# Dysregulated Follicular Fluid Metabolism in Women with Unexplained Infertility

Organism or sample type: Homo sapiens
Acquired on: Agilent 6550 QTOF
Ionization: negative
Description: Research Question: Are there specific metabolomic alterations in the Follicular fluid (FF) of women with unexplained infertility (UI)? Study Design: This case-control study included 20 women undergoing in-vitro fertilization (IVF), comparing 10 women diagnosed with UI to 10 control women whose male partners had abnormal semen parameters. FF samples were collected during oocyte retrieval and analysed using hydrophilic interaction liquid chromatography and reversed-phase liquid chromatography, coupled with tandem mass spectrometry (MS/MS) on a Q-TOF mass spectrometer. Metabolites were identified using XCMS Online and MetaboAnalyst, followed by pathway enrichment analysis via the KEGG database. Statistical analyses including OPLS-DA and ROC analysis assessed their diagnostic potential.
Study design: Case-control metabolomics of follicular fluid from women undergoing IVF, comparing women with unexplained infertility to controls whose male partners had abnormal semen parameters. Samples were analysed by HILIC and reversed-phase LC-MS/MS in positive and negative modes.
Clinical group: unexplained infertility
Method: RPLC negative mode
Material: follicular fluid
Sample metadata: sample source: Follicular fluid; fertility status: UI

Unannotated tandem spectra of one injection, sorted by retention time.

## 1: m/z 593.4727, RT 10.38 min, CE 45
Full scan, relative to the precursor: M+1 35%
strong (>30%): 171.0971 279.2284 281.2442 297.2393 315.2487 577.4750
medium (5-30%): 141.1245 280.2310 295.2236 298.2419 313.2338 316.2525 515.4738 559.4676 560.4697 575.4633 578.4775 593.4728

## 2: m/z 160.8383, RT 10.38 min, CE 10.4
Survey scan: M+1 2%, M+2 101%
strong (>30%): 160.8390
medium (5-30%): 118.0289
weak (<5%): 109.6471

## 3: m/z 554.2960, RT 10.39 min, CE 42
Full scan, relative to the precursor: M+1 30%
strong (>30%): 279.2291 281.2445
medium (5-30%): 152.9911 168.0388 224.0644 242.0777 280.2314 282.2479 283.2620 463.4110
weak (<5%): 269.2426

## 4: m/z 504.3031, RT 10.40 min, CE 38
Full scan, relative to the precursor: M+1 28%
strong (>30%): 279.2283 281.2447 283.2597
medium (5-30%): 152.9941 168.0404 224.0645 280.2308 282.2469 337.9757 340.9770 486.3985 487.4056
weak (<5%): 242.0747 256.9810 276.9864 278.0365 360.9859 377.9843

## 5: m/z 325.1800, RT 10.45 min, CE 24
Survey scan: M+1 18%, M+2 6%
strong (>30%): 183.0084 325.1791
medium (5-30%): 184.0134
weak (<5%): 119.0472 132.9839 144.0879 168.9701 170.0055 185.0026 192.9953 197.0231 198.0305 240.9809 242.9500 242.9837 244.9782 252.0427 260.9927

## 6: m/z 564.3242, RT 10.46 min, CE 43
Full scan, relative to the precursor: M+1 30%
strong (>30%): 279.2290 281.2438 283.2601
medium (5-30%): 152.9935 168.0385 171.0959 201.1072 224.0649 225.2185 242.0759 271.2246 280.2310 282.2448 295.2193 297.2390 313.2326 521.4510
weak (<5%): 549.4491

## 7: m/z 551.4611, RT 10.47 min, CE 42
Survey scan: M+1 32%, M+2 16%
strong (>30%): 279.2287
medium (5-30%): 168.0394 224.0647 271.2228 280.2320 507.4710 533.4460 534.4569
weak (<5%): 152.9913 269.2433 277.2134 489.4637 517.4530 535.4607 551.4563

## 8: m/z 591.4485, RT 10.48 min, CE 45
strong (>30%): 162.8361 171.1000 279.2269 295.2220 297.2386 313.2335 315.2474 575.4579 577.4771
medium (5-30%): 149.0568 201.1078 251.2340 277.2132 281.2443 309.2689 557.4485 559.4642 576.4625

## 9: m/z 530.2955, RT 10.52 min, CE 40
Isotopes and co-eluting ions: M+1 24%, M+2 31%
strong (>30%): 255.2294
medium (5-30%): 224.0649 256.2307
weak (<5%): 168.0413

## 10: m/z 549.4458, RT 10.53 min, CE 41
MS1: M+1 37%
strong (>30%): 197.1858 225.2184 255.2286 271.2225 277.2119 279.2287 295.2245 296.2273 297.2388 450.3063 489.4586 507.4697 508.4784 533.4464 534.4526
medium (5-30%): 113.0944 171.0993 253.2147

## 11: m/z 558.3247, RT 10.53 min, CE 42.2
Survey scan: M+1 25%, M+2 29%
strong (>30%): 283.2603
medium (5-30%): 224.0654 281.2439 282.2485 284.2641
weak (<5%): 152.9936 168.0376 281.2112

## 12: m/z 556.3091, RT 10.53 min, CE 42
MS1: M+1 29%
strong (>30%): 281.2443 283.2599
medium (5-30%): 152.9923 224.0641 242.0726 279.2283 282.2471 284.2638
weak (<5%): 168.0406 280.2319

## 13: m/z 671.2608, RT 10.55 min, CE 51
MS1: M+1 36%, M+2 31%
strong (>30%): 103.0033 114.9904 148.9392 162.8347 168.0393 282.9774 298.9454 304.9734 315.0016 326.9811 346.9190 364.9826 376.9688 385.0025 404.9144 408.9953 460.9764 561.4770

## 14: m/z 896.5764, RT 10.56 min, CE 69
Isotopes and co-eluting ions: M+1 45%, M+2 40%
strong (>30%): 101.0204 113.0238 286.9858
medium (5-30%): 108.9883 113.0013 119.0335 131.0314 146.0302 154.8955 168.0385 180.9850 192.9891 198.9517 205.9884 228.9902 255.2254 266.9727 656.1531

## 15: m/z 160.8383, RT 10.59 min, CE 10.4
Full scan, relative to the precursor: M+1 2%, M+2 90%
strong (>30%): 160.8371
medium (5-30%): 118.0278 142.9872
weak (<5%): 143.0153

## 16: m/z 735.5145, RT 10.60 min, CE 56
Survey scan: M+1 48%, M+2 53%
strong (>30%): 168.0400
weak (<5%): 169.0427 685.5153

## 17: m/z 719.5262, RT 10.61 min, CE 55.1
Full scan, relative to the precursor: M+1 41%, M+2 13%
strong (>30%): 168.0395
medium (5-30%): 169.0430
weak (<5%): 122.9840

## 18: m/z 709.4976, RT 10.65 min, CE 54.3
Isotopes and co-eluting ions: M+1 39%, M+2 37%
strong (>30%): 168.0394
weak (<5%): 659.5034

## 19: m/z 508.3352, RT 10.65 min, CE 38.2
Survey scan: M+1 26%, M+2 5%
strong (>30%): 283.2605 284.2619
medium (5-30%): 168.0406 224.0655 283.2103 306.9893
weak (<5%): 152.9933 256.9804 266.9464 276.9741 278.9900 281.2421 285.1553 285.2636 290.9805 290.9993 446.4254 491.4246

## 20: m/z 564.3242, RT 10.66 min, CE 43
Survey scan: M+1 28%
strong (>30%): 279.2284 281.2439 283.2594
medium (5-30%): 152.9934 168.0384 224.0648 271.2215 280.2289 282.2468 340.9999
weak (<5%): 116.9900 253.2104 266.9747 290.9829 295.2188 313.2300 388.9866 469.4271

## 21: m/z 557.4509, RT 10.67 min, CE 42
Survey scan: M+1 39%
strong (>30%): 283.2596
medium (5-30%): 224.0657 281.2435 284.2631 495.4491
weak (<5%): 152.9934 282.2322 282.2464

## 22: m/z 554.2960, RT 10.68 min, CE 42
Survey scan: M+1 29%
strong (>30%): 279.2281 281.2446 283.2604
medium (5-30%): 152.9937 168.0401 224.0647 242.0770 280.2304 282.2470 495.4474 539.4405
weak (<5%): 130.9889 169.0429 221.1486 281.1878 537.4193

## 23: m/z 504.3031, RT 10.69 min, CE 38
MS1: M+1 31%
strong (>30%): 279.2285 281.2436 283.2568
medium (5-30%): 152.9921 168.0392 224.0620 280.2324 282.2225 282.2465 338.9687 357.0081 445.4336
weak (<5%): 210.9939 242.0706 261.1915 262.9710 323.0055 424.9758

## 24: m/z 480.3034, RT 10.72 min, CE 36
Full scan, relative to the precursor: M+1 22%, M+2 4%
strong (>30%): 255.2288
medium (5-30%): 224.0651 256.2323 283.2603
weak (<5%): 255.1917

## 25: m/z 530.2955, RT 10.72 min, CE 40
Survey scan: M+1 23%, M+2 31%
strong (>30%): 255.2290
medium (5-30%): 168.0397 224.0649 256.2322

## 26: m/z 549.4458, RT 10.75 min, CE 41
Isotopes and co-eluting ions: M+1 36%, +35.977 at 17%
strong (>30%): 225.2178 271.2234 295.2231 297.2386 507.4728 533.4503
medium (5-30%): 226.2244 253.2132 272.2261 277.2123 279.2300 296.2210 296.9915 489.4558 492.3397 508.4752 531.4330 534.4553

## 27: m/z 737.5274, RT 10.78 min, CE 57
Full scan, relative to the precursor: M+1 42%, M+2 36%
strong (>30%): 168.0399
weak (<5%): 169.0430

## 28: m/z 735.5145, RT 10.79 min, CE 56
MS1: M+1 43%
strong (>30%): 168.0398

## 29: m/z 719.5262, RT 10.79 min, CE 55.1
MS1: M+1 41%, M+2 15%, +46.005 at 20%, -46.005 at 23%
strong (>30%): 168.0397
medium (5-30%): 303.2287
weak (<5%): 140.0077 169.0433

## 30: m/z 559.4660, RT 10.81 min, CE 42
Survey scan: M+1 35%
strong (>30%): 283.2588 284.2629 497.4680 541.4489 543.4717
medium (5-30%): 181.1203 195.1302 224.0658 237.1819 277.2086 281.2450 498.4633 499.4042 499.4798 500.4862 542.4611 544.4721 559.4594

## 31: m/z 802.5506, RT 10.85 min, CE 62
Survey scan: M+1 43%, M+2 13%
strong (>30%): 255.2286 279.2281
medium (5-30%): 102.9529 168.0399 224.0677 256.2314 280.2310
weak (<5%): 253.2156 254.2138 281.2441

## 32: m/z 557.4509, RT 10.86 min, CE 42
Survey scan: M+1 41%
strong (>30%): 283.2592
medium (5-30%): 195.1372 224.0651 281.2442 282.2478 284.2631 495.4494 497.4669 499.4772 539.4399 541.4515 542.4565 543.4656
weak (<5%): 168.0386 195.1032 242.0770 279.2278 557.4507

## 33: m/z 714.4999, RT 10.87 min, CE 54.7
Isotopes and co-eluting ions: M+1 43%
strong (>30%): 255.2282 279.2294 281.2427
medium (5-30%): 140.0089 168.0399 253.2135 256.2331 280.2325 282.2521 490.9640
weak (<5%): 141.0323 224.9971 227.1953 281.2061 335.2348 343.9867 363.2793 368.9316

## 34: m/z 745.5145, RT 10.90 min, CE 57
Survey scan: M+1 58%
strong (>30%): 168.0401

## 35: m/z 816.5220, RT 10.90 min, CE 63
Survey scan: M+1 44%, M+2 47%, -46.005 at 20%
strong (>30%): 255.2293 279.2289
medium (5-30%): 168.0402 224.0647 256.2317 259.2381 280.2309 281.2419 303.2269 304.2314
weak (<5%): 282.2473 305.2432 306.2508

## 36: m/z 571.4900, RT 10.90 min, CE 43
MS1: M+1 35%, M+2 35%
strong (>30%): 152.0358 152.9949 178.9872 200.9913 295.2278 297.2692 304.9721 306.9988 310.9884 355.0065 371.3296 380.9662 399.3144 493.4849 538.2184 557.4838
medium (5-30%): 472.9739 529.3683

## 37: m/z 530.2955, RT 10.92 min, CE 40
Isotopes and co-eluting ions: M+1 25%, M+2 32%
strong (>30%): 255.2287
medium (5-30%): 224.0644 256.2310
weak (<5%): 242.0748

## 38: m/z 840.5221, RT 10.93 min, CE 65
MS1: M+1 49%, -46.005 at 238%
strong (>30%): 168.0392 255.2286 279.2286 281.2451 303.2274
medium (5-30%): 121.1000 152.9926 224.0661 256.2307 279.1766 280.2306 280.9801 282.2469 304.2311 305.2397 327.2268
weak (<5%): 112.9805 126.0969

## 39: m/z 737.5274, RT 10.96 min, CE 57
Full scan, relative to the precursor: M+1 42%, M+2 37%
strong (>30%): 168.0395
medium (5-30%): 169.0424
weak (<5%): 279.2278 687.5385

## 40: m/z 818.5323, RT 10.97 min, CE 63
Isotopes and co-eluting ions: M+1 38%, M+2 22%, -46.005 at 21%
strong (>30%): 168.0398 255.2288 279.2285 280.2328 281.2446 305.2445
medium (5-30%): 152.9918 224.0657 255.1896 256.2327 277.1785 279.1789 282.2422 303.2289 304.2310 306.2480
weak (<5%): 257.2337 261.2508

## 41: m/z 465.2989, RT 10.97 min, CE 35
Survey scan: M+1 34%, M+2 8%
strong (>30%): 465.2994
medium (5-30%): 125.0200 148.9986 152.9908 193.9847 201.2157 220.1431 248.9898 249.9960 278.9840 284.2545 298.9814 309.2381 314.9859 337.1841 342.9478 419.0420 427.9800

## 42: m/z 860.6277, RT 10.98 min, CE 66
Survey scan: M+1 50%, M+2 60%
strong (>30%): 102.9517 104.9514 119.0316 168.0418 279.2286
medium (5-30%): 101.0207 111.0846 113.0210 127.0486 171.0987 204.9948 281.2437 335.3216 398.9747 405.9949 438.9530 545.2198 578.9709

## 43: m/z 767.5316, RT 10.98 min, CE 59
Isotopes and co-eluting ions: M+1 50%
strong (>30%): 140.0073 168.0380 255.2277 256.2289 279.2289 281.2419 283.2585 304.2324 305.2450
medium (5-30%): 115.0737 253.2110 254.2191 280.2321 282.2491 284.2645 285.2652 303.2277 381.2737

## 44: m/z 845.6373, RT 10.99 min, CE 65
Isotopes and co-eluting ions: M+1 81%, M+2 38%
strong (>30%): 113.0222 140.9939 144.9880 168.0359 256.2274 279.2281 281.2426 282.2465 283.2551 303.2240 305.2168 305.2414 306.2461 347.0476 390.3699 458.9705 552.9949 600.9605

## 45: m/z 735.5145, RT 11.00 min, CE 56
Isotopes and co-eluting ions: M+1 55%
strong (>30%): 168.0397
weak (<5%): 169.0434 687.5355

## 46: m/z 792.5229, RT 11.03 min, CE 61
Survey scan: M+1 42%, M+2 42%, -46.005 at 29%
strong (>30%): 255.2290 279.2289
medium (5-30%): 168.0403 224.0652 256.2335 280.2314 281.2438

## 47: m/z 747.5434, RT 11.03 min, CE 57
strong (>30%): 168.0394
medium (5-30%): 303.2295
weak (<5%): 115.0760 140.0112 255.2307 259.2413

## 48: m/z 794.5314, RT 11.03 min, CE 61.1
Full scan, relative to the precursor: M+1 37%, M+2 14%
strong (>30%): 255.2295 279.2285 280.2313 281.2442
medium (5-30%): 255.1977 256.2326 257.2365 282.2473
weak (<5%): 152.9918 168.0428 224.0607 240.9929 280.1944

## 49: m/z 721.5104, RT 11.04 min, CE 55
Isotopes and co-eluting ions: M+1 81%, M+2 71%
strong (>30%): 168.0390 279.2288 303.2254
medium (5-30%): 115.0738 140.0093 141.0888 196.0311 239.2230 254.2141 255.2249 259.2427 277.2087 278.9781 304.2309 305.2386 391.9883 437.2766 569.4485

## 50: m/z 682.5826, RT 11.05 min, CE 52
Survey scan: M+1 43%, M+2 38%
strong (>30%): 134.9849 166.9842 168.0394 255.2206 291.9629 371.9608
medium (5-30%): 308.2882 311.0033 316.0035 336.3069 346.0033 389.0075 405.9654 406.3589 450.9736 452.9746 454.9416 543.9364

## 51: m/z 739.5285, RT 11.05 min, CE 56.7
strong (>30%): 168.0396 279.2286
medium (5-30%): 140.0108 152.9924 169.0416 255.2270 280.2314 281.2445 283.2608
weak (<5%): 170.0441

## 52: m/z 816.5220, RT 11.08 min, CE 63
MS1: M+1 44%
strong (>30%): 168.0395 255.2285 279.2285 303.2285 305.2439
medium (5-30%): 224.0654 256.2310 259.2351 280.2321 281.2426 304.2325 306.2411
weak (<5%): 152.9914 255.1815 257.2347 283.2580 303.1880

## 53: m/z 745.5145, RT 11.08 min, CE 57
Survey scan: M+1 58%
strong (>30%): 168.0398
medium (5-30%): 279.2283
weak (<5%): 255.2283 281.2398 687.5350

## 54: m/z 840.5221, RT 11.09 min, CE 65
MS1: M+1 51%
strong (>30%): 168.0386 255.2286 281.2442 303.2267
medium (5-30%): 152.9929 224.0646 229.1938 256.2324 279.2285 280.2316 282.2479 283.2598 305.2420 306.2444 327.2234 329.2446
weak (<5%): 141.0913 177.1550

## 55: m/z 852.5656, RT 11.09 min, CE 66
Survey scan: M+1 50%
strong (>30%): 168.0394 255.2272 279.2313 281.2451 283.2571 303.2291 305.2447
medium (5-30%): 152.9938 224.0655 256.2325 282.2290 282.2468 284.2634 304.2310 307.2584 329.2440 330.2404 390.3689

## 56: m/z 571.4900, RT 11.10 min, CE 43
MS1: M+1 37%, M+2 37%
strong (>30%): 142.9796 199.1054 207.0034 207.2092 236.9893 240.9827 277.2014 295.2197 304.9665 305.0152 306.9763 314.9897 346.9880 383.9626 384.9797 396.9869 452.9901 520.4684

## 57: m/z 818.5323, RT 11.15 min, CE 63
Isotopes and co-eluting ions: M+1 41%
strong (>30%): 255.2284 279.2282 305.2429
medium (5-30%): 168.0403 224.0652 280.2315 281.2422 282.2465 283.2577 303.2292 306.2460
weak (<5%): 152.9894 256.2335 257.2364 283.2288 306.2173 307.2570

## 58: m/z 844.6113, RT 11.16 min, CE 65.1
strong (>30%): 168.0392 279.2291 283.2608 303.2292 305.2442
medium (5-30%): 152.9937 177.0862 224.0647 225.0670 255.2271 281.2445 282.2457 284.2596 304.2293 306.2482 307.2568 308.2632 451.9764

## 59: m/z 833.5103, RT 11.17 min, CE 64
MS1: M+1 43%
strong (>30%): 241.0069 255.2285 279.2289 281.2437
medium (5-30%): 152.9918 223.0007 253.2088 256.2329 280.2309 282.2474 283.2583
weak (<5%): 281.1895 284.2622 315.0416

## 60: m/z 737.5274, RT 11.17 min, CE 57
strong (>30%): 168.0398
medium (5-30%): 152.9918 279.2269 303.2249 687.5344
weak (<5%): 169.0429 280.2276 281.2414 305.2467

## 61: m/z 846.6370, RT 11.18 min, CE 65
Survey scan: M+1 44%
strong (>30%): 168.0399 224.0658 255.2285 279.2292 281.2452 283.2614 303.2284 305.2428
medium (5-30%): 152.9935 229.0015 257.0921 280.2346 282.2499 283.2370 284.2635 307.2551 309.2779 520.1014

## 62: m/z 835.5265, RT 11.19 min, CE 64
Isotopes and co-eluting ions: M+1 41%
strong (>30%): 152.9922 241.0072 255.2282 281.2434
medium (5-30%): 113.0215 153.9962 168.0355 222.9967 242.0113 253.2138 254.2157 256.2307 259.0201 279.2284 280.2315 282.2471 283.2608 303.2278

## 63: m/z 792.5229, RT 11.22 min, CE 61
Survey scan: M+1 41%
strong (>30%): 255.2285 279.2282 281.2442
medium (5-30%): 168.0396 224.0665 256.2333 280.2317 282.2479
weak (<5%): 152.9923 283.2527

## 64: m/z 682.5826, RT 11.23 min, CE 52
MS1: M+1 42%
strong (>30%): 142.9911 156.9830 168.0295 282.9777 302.9819 320.9876 338.9353 342.0131 356.9852 372.9551 422.9798 436.9777 452.9673 504.0995
medium (5-30%): 200.9963 367.0153 408.9601 410.3414

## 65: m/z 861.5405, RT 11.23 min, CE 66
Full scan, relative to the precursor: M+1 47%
strong (>30%): 152.9919 241.0065 279.2278 281.2440 283.2598
medium (5-30%): 222.9971 255.2296 259.0171 280.2313 282.2475 283.2223 284.2628
weak (<5%): 101.0219 150.9774 152.9718 242.0075 243.0102 297.0320

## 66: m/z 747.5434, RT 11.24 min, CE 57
strong (>30%): 168.0396
medium (5-30%): 140.0090 255.2276 281.2443 303.2286
weak (<5%): 169.0441 227.0239 259.2351 687.5208 689.5424

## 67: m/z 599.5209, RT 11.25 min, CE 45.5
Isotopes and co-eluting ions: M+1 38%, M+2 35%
strong (>30%): 104.9450 142.9869 168.9882 180.9837 221.1036 224.0647 286.9515 288.9785 297.0294 331.0144 348.9777 362.9834 384.9783 392.9679 398.9875 445.9986 520.9796 540.8947

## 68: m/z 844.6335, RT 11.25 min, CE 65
strong (>30%): 168.0401 283.2594 303.2290 305.2437
medium (5-30%): 152.9924 224.0659 255.2271 259.2382 279.2282 280.2328 281.2439 284.2638 304.2307 306.2461 307.2587 309.2736 331.2575
weak (<5%): 285.2650

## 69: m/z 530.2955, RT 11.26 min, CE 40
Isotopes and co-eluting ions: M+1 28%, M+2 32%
strong (>30%): 255.2292
medium (5-30%): 224.0656 256.2332
weak (<5%): 152.9899 168.0406 202.9868 302.9799

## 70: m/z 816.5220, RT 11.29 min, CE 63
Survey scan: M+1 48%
strong (>30%): 168.0397 255.2278 279.2277 281.2427 303.2280 305.2428
medium (5-30%): 224.0646 256.2323 280.2302 282.2447 283.2587 306.2472
weak (<5%): 152.9917 259.2367 269.2443 304.2274 307.2574

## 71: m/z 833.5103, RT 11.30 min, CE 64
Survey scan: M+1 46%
strong (>30%): 152.9917 241.0074 255.2292 279.2293 281.2446
medium (5-30%): 168.0390 222.9966 253.2119 256.2334 259.0213 280.2313 282.2426 283.2593
weak (<5%): 224.0019 281.2030

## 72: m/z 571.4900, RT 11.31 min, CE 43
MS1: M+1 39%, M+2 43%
strong (>30%): 171.1036 268.9794 272.9928 284.2603 296.9688 326.9836 326.9982 328.9847 354.9743 364.9824 378.9998 380.9730 395.9797 414.9918 419.9023 426.9622 509.4822 515.1572

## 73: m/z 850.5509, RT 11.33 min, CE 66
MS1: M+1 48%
strong (>30%): 168.0390 255.2287 256.2331 279.2273 281.2433 283.2580 303.2264
medium (5-30%): 152.9921 169.0432 177.0831 224.0629 242.0759 259.2378 282.2433 304.2312 305.2407 329.2433 331.2568

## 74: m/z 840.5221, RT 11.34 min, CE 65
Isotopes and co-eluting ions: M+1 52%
strong (>30%): 168.0398 255.2289 281.2451 283.2585 303.2288 305.2427
medium (5-30%): 175.1447 224.0648 256.2309 269.2429 279.2292 301.2104 304.2310 307.2622 327.2291 329.2404 331.2355 331.2581
